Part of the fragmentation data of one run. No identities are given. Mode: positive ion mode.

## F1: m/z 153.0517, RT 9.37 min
dominant (>60%): 121.0900 135.1490 | major (25-60%): 125.1246 | minor (5-25%): 111.1370 136.1747 139.0658

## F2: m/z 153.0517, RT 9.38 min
dominant (>60%): 121.0761 135.0830 | major (25-60%): 125.0754 | minor (5-25%): 83.0518 97.0879 107.1352 109.1447 111.0652 136.0579 139.0548

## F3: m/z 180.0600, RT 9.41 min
dominant (>60%): 105.0760 | major (25-60%): 162.0692 | minor (5-25%): 152.0842

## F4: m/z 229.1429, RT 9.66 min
dominant (>60%): 211.1794 | major (25-60%): 129.1013 147.0945 | minor (5-25%): 111.1454 181.1103 193.1341 197.1078 | trace (<5%): 83.1112

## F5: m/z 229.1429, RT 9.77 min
dominant (>60%): 211.1471 | major (25-60%): 129.1013 147.0880 | minor (5-25%): 111.0833 193.1160 197.1598

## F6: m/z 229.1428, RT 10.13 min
dominant (>60%): 211.1212 | major (25-60%): 129.1029 147.0829 | minor (5-25%): 111.0418 193.0894 197.1034 | trace (<5%): 141.1847

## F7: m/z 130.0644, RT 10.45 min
dominant (>60%): 84.0844 | minor (5-25%): 86.0755 112.1219

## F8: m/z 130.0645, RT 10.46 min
dominant (>60%): 87.1032 102.1173 | minor (5-25%): 60.0049 70.0816 85.0797 99.1314 121.1189

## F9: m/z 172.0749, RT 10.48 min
dominant (>60%): 130.0853 | major (25-60%): 55.0315 | minor (5-25%): 89.0739 144.1857 154.0821 155.1720 | trace (<5%): 116.1455

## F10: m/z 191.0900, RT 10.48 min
dominant (>60%): 131.1026 173.0827 | major (25-60%): 130.1224 172.0950

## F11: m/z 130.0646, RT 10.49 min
dominant (>60%): 87.1095 98.9163 | major (25-60%): 86.0955 113.1094 | minor (5-25%): 63.0364 98.0619 112.1414

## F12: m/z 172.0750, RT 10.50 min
dominant (>60%): 130.0524 | major (25-60%): 55.0069 | minor (5-25%): 154.0764 155.1303 | trace (<5%): 89.1040 144.1603

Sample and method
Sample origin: Homo sapiens
MS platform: LTQ Orbitrap Velos (Thermo Scientific)
Study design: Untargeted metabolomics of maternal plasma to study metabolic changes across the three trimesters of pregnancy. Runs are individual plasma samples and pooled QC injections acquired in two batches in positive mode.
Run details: material: maternal plasma
Study: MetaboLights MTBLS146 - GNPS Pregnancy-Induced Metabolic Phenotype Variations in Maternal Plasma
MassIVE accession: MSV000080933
